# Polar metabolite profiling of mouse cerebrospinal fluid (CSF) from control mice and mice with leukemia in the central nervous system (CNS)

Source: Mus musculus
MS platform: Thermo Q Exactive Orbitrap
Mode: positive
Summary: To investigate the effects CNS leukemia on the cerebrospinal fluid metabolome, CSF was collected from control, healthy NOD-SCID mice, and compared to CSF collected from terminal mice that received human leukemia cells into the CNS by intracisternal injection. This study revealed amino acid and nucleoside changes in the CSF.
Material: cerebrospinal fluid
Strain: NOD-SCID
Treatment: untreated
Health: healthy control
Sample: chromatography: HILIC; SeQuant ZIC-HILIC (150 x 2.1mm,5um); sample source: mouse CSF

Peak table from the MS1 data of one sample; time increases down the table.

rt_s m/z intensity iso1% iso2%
651 364.086 6.2e5 - -
651 402.102 5.4e5 - -
651 414.123 4.1e5 - -
651 342.081 3.6e5 - -
651 268.044 3.2e5 - -
651 333.081 3.1e5 - -
651 316.102 2.8e5 - -
651 351.091 2.6e5 - -
651 256.044 2.3e5 - -
651 343.065 2.0e5 - -
653 238.055 3.3e5 - -
653 345.092 2.6e5 - -
653 331.065 2.3e5 - -
653 128.143 1.9e5 - -
656 264.107 6.1e5 - -
656 383.128 4.3e5 - -
656 353.118 3.7e5 - -
656 200.111 2.5e5 - -
657 387.054 1.4e6 18 -
657 408.160 8.2e5 - -
657 432.112 7.7e5 - -
657 349.123 7.4e5 - -
657 450.123 6.5e5 - -
657 440.139 5.5e5 - -
657 381.112 3.5e5 - -
657 512.159 2.8e5 - -
657 421.107 2.2e5 - -
657 186.123 2.0e5 - -
659 246.060 2.5e6 12 -
659 348.055 1.4e6 - -
659 175.144 1.0e6 - -
659 385.085 9.2e5 - -
659 294.117 7.4e5 - -
659 298.055 6.6e5 - -
659 340.122 5.8e5 - -
659 360.053 4.8e5 - -
659 489.084 4.7e5 - -
659 301.066 4.2e5 - -
659 404.081 3.3e5 - -
659 266.065 2.6e5 - -
659 251.095 2.2e5 - -
661 274.102 3.9e5 - -
661 338.091 3.0e5 - -
661 288.082 2.6e5 - -
661 423.123 2.1e5 - -
661 214.034 2.1e5 - -
662 261.071 2.6e6 13 -
662 358.133 2.5e6 13 -
662 260.076 2.3e6 - -
662 338.071 2.0e6 - -
662 324.091 1.5e6 - -
662 234.060 1.3e6 - -
662 310.076 1.3e6 - -
662 274.055 1.1e6 - -
662 161.055 9.6e5 - -
662 249.060 9.1e5 - -
662 408.112 9.1e5 - -
662 228.050 8.2e5 - -
662 484.129 7.7e5 - -
662 320.060 7.4e5 - -
662 376.086 5.9e5 - -
662 388.085 5.5e5 - -
662 412.108 5.0e5 - -
662 424.107 4.7e5 - -
662 372.091 4.1e5 - -
662 259.044 3.8e5 - -
662 466.117 3.5e5 - -
662 422.091 3.4e5 - -
662 416.081 2.8e5 - -
662 167.033 2.8e5 - -
662 472.129 2.7e5 - -
662 452.102 2.6e5 - -
662 437.090 2.6e5 - -
662 401.070 2.4e5 - -
662 446.091 2.3e5 - -
662 490.118 2.3e5 - -
662 201.039 2.3e5 - -
662 278.050 2.2e5 - -
664 282.081 2.0e6 - -
664 277.054 1.5e6 - -
664 304.065 1.4e6 - -
664 231.010 1.3e6 - -
664 406.097 8.0e5 - -
664 219.049 7.6e5 - -
664 308.060 7.0e5 - -
664 307.076 6.7e5 - -
664 185.044 5.1e5 - -
664 394.097 5.0e5 - -
664 351.031 4.3e5 - -
664 342.102 3.7e5 - -
664 405.065 2.8e5 - -
664 152.070 2.4e5 - -
664 442.118 2.3e5 - -
664 279.082 1.9e5 - -
665 335.058 2.5e6 - -
665 312.091 9.9e5 - -
665 231.049 6.7e5 - -
665 252.071 6.4e5 - -
665 175.071 6.3e5 - -
665 165.051 5.6e5 - -
665 257.028 4.9e5 - -
665 231.061 3.8e5 - -
665 393.101 3.5e5 - -
665 349.086 2.4e5 - -
665 210.039 2.4e5 - -
665 217.045 2.4e5 - -
667 339.102 2.0e6 - -
667 198.027 9.4e5 - -
667 351.102 5.2e5 - -
667 200.040 4.9e5 - -
667 115.039 4.2e5 - -
667 313.052 3.0e5 - -
667 476.033 2.9e5 - -
667 460.107 2.9e5 - -
669 226.055 2.5e6 - -
669 295.065 1.0e6 - -
669 222.060 8.6e5 - -
669 171.040 7.1e5 - -
669 292.065 6.5e5 - -
669 213.039 5.7e5 - -
669 145.069 2.6e5 - -
669 458.021 2.6e5 - -
669 440.102 2.3e5 - -
669 134.081 1.8e5 - -
670 258.060 9.2e5 - -
670 352.086 7.7e5 - -
670 279.070 7.0e5 - -
670 305.047 5.7e5 - -
670 141.018 5.3e5 - -
670 297.021 4.7e5 - -
670 241.066 4.6e5 - -
670 286.055 4.4e5 - -
670 300.091 3.9e5 - -
670 259.055 3.9e5 - -
670 454.997 3.8e5 - -
670 476.101 3.7e5 - -
670 361.075 3.3e5 - -
670 315.081 3.1e5 - -
670 309.092 2.7e5 - -
670 245.028 2.6e5 - -
670 403.097 2.5e5 - -
670 508.128 2.3e5 - -
670 169.013 2.3e5 - -
672 338.107 2.1e6 - -
672 218.065 1.5e6 - -
672 320.097 1.5e6 - -
672 378.102 1.2e6 - -
672 354.082 7.3e5 - -
672 319.063 5.3e5 - -
672 324.128 3.8e5 - -
672 311.107 3.0e5 - -
672 456.134 2.9e5 - -
673 180.050 2.0e6 - -
673 231.097 2.0e6 - -
673 173.092 1.5e6 - -
673 310.112 1.2e6 - -
673 414.005 9.2e5 - -
673 317.049 5.3e5 - -
673 296.160 2.4e5 - -
673 482.112 2.1e5 - -
673 140.070 1.9e5 - -
673 420.075 1.9e5 - -
673 136.039 1.9e5 - -
673 267.118 1.8e5 - -
677 268.065 4.5e5 - -
677 380.081 3.5e5 - -
677 370.076 3.0e5 - -
677 304.076 2.3e5 - -
678 280.065 1.3e6 - -
678 164.055 1.0e6 - -
678 331.065 3.2e5 - -
680 359.069 9.6e5 - -
680 382.145 6.5e5 - -
680 302.048 3.1e5 - -
680 520.128 2.9e5 - -
680 84.064 1.8e5 - -
681 335.071 6.2e5 - -
681 283.055 4.5e5 - -
681 177.050 4.1e5 - -
681 333.042 3.7e5 - -
681 332.060 3.4e5 - -
681 447.123 2.8e5 - -
681 392.081 2.8e5 - -
681 343.065 2.7e5 - -
681 464.101 2.6e5 - -
681 447.074 2.2e5 - -
681 391.097 2.0e5 - -
683 305.097 2.4e6 11 -
683 277.066 1.3e6 - -
683 344.097 4.9e5 - -
683 327.079 3.3e5 - -
683 182.090 2.3e5 - -
684 247.055 1.3e6 - -
684 350.155 1.2e6 - -
684 375.113 7.5e5 - -
684 328.065 3.1e5 - -
686 360.113 1.9e6 - -
686 334.087 1.3e6 - -
686 470.093 3.5e5 - -
686 478.118 2.8e5 - -
686 243.049 2.6e5 - -
686 218.102 2.3e5 - -
686 421.107 2.1e5 - -
686 330.028 2.0e5 - -
686 618.046 1.5e5 - -
688 143.081 2.6e6 - -
688 189.087 2.2e6 - -
688 171.076 2.2e6 - -
688 328.123 2.0e6 - -
688 129.066 1.9e6 - -
688 229.118 1.6e6 - -
688 241.081 1.5e6 - -
688 214.070 1.5e6 - -
688 159.076 1.5e6 - -
688 303.081 1.5e6 - -
688 274.091 1.4e6 - -
688 247.092 1.4e6 - -
688 252.992 1.3e6 - -
688 234.096 1.2e6 - -
688 243.097 1.2e6 - -
688 127.086 1.2e6 - -
688 197.092 1.2e6 - -
688 166.097 1.2e6 - -
688 229.081 1.1e6 - -
688 212.102 1.1e6 - -
688 209.092 1.0e6 - -
688 256.092 1.0e6 - -
688 217.081 1.0e6 - -
688 365.068 9.8e5 - -
688 225.086 9.8e5 - -
688 307.065 9.5e5 - -
688 268.102 8.9e5 - -
688 181.008 7.5e5 - -
688 447.017 7.1e5 - -
688 252.107 7.1e5 - -
688 441.065 6.5e5 - -
688 187.071 5.9e5 - -
688 200.103 5.4e5 - -
688 222.097 5.3e5 - -
688 251.101 5.2e5 - -
688 211.071 4.9e5 - -
688 206.092 4.9e5 - -
688 193.060 4.8e5 - -
688 407.128 3.6e5 - -
688 287.087 3.5e5 - -
688 121.076 3.4e5 - -
688 176.082 3.3e5 - -
688 289.054 3.2e5 - -
688 167.045 3.2e5 - -
688 127.039 3.1e5 - -
688 312.128 3.1e5 - -
688 186.123 3.0e5 - -
688 319.113 2.8e5 - -
688 156.085 2.7e5 - -
688 116.070 2.6e5 - -
689 264.071 2.2e6 11 -
689 388.144 1.5e6 - -
689 325.076 2.3e5 - -
689 87.055 1.8e5 - -
691 229.045 6.6e5 - -
691 242.641 4.1e5 - -
691 370.097 3.3e5 - -
691 362.070 2.8e5 - -
692 74.098 3.3e5 - -
692 305.049 2.7e5 - -
694 172.060 1.7e6 - -
694 336.139 5.7e5 - -
694 356.060 1.7e5 - -
694 178.050 1.6e5 - -
696 217.045 2.6e5 - -
696 349.087 1.9e5 - -
696 344.060 1.8e5 - -
696 110.060 1.7e5 - -
697 304.161 1.5e6 - -
697 411.123 1.2e6 - -
697 276.155 5.1e5 - -
697 358.097 4.8e5 - -
697 367.133 3.0e5 - -
697 118.122 1.8e5 - -
697 207.097 1.7e5 - -
697 382.076 1.6e5 - -
697 394.133 1.6e5 - -
697 363.053 1.6e5 - -
697 463.170 1.6e5 - -
697 256.045 1.5e5 - -
699 386.128 3.7e5 - -
699 452.139 2.0e5 - -
699 351.102 1.7e5 - -
699 155.106 1.7e5 - -
699 560.181 1.6e5 - -
699 409.096 1.6e5 - -
699 228.105 1.5e5 - -
699 215.066 1.5e5 - -
700 361.087 3.7e5 - -
700 250.055 2.8e5 - -
700 410.091 1.8e5 - -
700 670.062 1.4e5 - -
702 377.070 3.3e5 - -
702 429.113 2.8e5 - -
702 444.077 1.7e5 - -
704 289.066 2.9e5 - -
704 508.128 2.0e5 - -
704 377.082 1.8e5 - -
704 386.070 1.8e5 - -
704 434.128 1.7e5 - -
704 458.092 1.7e5 - -
704 270.060 1.6e5 - -
705 346.087 5.2e5 - -
705 214.034 2.9e5 - -
705 298.187 2.9e5 - -
705 469.128 1.8e5 - -
707 216.050 1.6e6 - -
707 247.055 4.9e5 - -
707 383.092 4.7e5 - -
707 274.066 3.4e5 - -
707 317.060 3.0e5 - -
707 437.091 2.7e5 - -
707 189.050 2.6e5 - -
707 445.039 2.6e5 - -
707 353.081 2.1e5 - -
707 496.129 1.9e5 - -
707 321.034 1.9e5 - -
707 252.071 1.8e5 - -
707 440.102 1.7e5 - -
707 500.160 1.6e5 - -
707 417.065 1.5e5 - -
707 467.114 1.4e5 - -
708 247.044 2.5e6 10 -
708 414.005 8.2e5 - -
708 271.055 7.5e5 - -
708 287.037 5.7e5 - -
708 260.039 4.5e5 - -
708 348.055 4.1e5 - -
708 229.034 4.1e5 - -
708 446.092 3.7e5 - -
708 434.091 3.6e5 - -
708 405.064 2.8e5 - -
708 320.108 2.5e5 - -
708 192.086 2.4e5 - -
708 134.081 2.2e5 - -
708 314.050 2.1e5 - -
708 360.053 2.0e5 - -
708 339.102 2.0e5 - -
708 343.065 2.0e5 - -
708 268.065 1.9e5 - -
708 312.071 1.8e5 - -
710 322.076 1.7e6 - -
710 282.081 1.0e6 - -
710 443.051 9.1e5 23 -
710 320.060 7.8e5 - -
710 384.113 7.6e5 - -
710 171.028 7.6e5 - -
710 393.113 5.9e5 - -
710 356.081 4.8e5 - -
710 365.118 4.5e5 - -
710 315.066 4.3e5 - -
710 323.045 3.4e5 - -
710 313.066 2.7e5 - -
710 243.060 1.8e5 - -
712 160.181 8.6e5 - -
712 124.041 5.5e5 - -
712 274.040 4.0e5 - -
712 465.033 3.5e5 - -
712 238.038 3.3e5 - -
712 359.059 2.4e5 - -
712 147.029 1.7e5 - -
712 129.018 1.6e5 - -
712 181.097 1.4e5 - -
713 236.051 9.2e5 - -
713 166.064 5.5e5 - -
713 82.014 4.0e5 - -
713 388.047 2.8e5 - -
713 141.051 2.5e5 - -
713 172.024 2.0e5 - -
713 364.122 1.7e5 - -
715 307.076 2.2e6 13 -
715 253.102 2.2e6 - -
715 225.071 5.4e5 - -
715 190.034 5.2e5 - -
715 211.002 5.1e5 - -
715 382.133 4.9e5 - -
715 375.054 2.8e5 - -
715 252.028 2.8e5 - -
715 323.079 2.7e5 - -
715 375.102 2.4e5 - -
715 136.062 2.2e5 - -
715 228.105 2.1e5 - -
715 226.080 2.1e5 - -
715 302.050 1.8e5 - -
715 238.049 1.7e5 - -
715 208.060 1.6e5 - -
716 245.112 2.0e6 - -
716 309.128 1.9e6 - -
716 342.138 1.7e6 - -
716 244.045 8.5e5 - -
716 89.071 8.0e5 - -
716 305.133 7.4e5 - -
716 259.128 4.7e5 - -
716 291.118 3.5e5 - -
716 334.087 3.1e5 - -
